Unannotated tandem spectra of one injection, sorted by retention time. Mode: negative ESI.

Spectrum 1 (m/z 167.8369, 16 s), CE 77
strong (>30%): 132.8681
medium (5-30%): 167.8368

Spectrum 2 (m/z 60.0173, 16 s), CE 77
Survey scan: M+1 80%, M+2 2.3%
strong (>30%): 60.0173
weak (<5%): 59.9854

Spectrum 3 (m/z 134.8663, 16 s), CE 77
strong (>30%): 134.8657
weak (<5%): 41.0146 65.0146 66.0099 99.9260

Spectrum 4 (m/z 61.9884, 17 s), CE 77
strong (>30%): 61.9885
medium (5-30%): 45.9935

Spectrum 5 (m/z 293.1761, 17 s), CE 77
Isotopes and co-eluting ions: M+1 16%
strong (>30%): 220.1470 221.1549 236.1056
medium (5-30%): 71.0140 96.9603 192.1154 274.8818
weak (<5%): 106.0417 194.9745 221.1824

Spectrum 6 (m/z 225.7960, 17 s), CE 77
strong (>30%): 125.9000
medium (5-30%): 123.9023 127.8975 225.7952
weak (<5%): 133.0748 170.1517

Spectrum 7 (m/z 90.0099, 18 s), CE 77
strong (>30%): 90.0099
weak (<5%): 43.1178

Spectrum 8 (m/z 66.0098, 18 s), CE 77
strong (>30%): 66.0098
weak (<5%): 55.2980 59.1033

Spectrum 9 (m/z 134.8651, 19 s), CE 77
strong (>30%): 134.8656
weak (<5%): 99.9261

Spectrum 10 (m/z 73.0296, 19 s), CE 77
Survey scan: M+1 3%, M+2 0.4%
strong (>30%): 73.0296

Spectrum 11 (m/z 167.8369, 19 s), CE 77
strong (>30%): 132.8681
medium (5-30%): 167.8371

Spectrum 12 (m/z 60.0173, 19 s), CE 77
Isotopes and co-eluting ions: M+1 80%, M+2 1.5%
strong (>30%): 60.0173
weak (<5%): 59.9854

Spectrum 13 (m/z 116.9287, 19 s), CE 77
strong (>30%): 99.9259 116.9274
medium (5-30%): 90.0100
weak (<5%): 49.9198

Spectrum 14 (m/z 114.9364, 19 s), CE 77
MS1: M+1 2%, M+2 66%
strong (>30%): 114.9365
medium (5-30%): 73.0408
weak (<5%): 42.9594

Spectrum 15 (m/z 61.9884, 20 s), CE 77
strong (>30%): 61.9885
medium (5-30%): 45.9935

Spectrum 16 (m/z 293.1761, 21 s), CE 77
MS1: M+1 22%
strong (>30%): 220.1472 221.1548 236.1057
medium (5-30%): 71.0141 192.1162 194.9743 274.8813 293.1794
weak (<5%): 96.9602 193.1614 221.1822

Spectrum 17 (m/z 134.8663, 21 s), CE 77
strong (>30%): 134.8656
weak (<5%): 82.0413 93.0458 99.9258

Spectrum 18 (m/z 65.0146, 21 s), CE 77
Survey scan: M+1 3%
strong (>30%): 65.0146
weak (<5%): 64.0068

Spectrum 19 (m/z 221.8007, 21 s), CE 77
strong (>30%): 123.9023
medium (5-30%): 61.9884 221.8011
weak (<5%): 159.8876

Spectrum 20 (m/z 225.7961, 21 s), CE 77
strong (>30%): 125.8998
medium (5-30%): 83.0146 123.9025 127.8979 225.7962
weak (<5%): 65.0146 85.9758 175.1285

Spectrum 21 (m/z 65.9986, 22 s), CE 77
strong (>30%): 65.9986
weak (<5%): 45.0357 55.2383 57.0941

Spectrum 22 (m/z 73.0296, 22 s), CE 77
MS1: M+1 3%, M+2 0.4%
strong (>30%): 73.0296
weak (<5%): 40.0249

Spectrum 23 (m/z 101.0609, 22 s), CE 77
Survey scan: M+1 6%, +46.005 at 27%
strong (>30%): 101.0611
weak (<5%): 70.5602

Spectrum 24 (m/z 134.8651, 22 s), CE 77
strong (>30%): 134.8657
weak (<5%): 41.0145 41.9987 65.0149 65.9986 82.0414 93.0461 99.9262 120.0441

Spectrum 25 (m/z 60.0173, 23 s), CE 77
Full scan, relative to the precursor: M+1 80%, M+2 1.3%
strong (>30%): 60.0173
weak (<5%): 59.9855

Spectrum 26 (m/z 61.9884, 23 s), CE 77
strong (>30%): 61.9885
medium (5-30%): 45.9935

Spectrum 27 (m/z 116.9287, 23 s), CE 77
strong (>30%): 99.9260 116.9275
medium (5-30%): 90.0099
weak (<5%): 72.0276 100.8761

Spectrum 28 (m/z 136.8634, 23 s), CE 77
strong (>30%): 136.8631
medium (5-30%): 59.0140 83.0141 92.9772
weak (<5%): 94.9804

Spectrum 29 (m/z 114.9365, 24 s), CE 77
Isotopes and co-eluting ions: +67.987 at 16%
strong (>30%): 114.9365
medium (5-30%): 73.0408

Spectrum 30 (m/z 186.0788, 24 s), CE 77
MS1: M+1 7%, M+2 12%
strong (>30%): 120.1146 121.0527 132.0578 133.0298 186.0806

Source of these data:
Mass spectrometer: Thermo Orbitrap Exploris 240
Run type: pooled QC
Run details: material: Bacterial cells
Project: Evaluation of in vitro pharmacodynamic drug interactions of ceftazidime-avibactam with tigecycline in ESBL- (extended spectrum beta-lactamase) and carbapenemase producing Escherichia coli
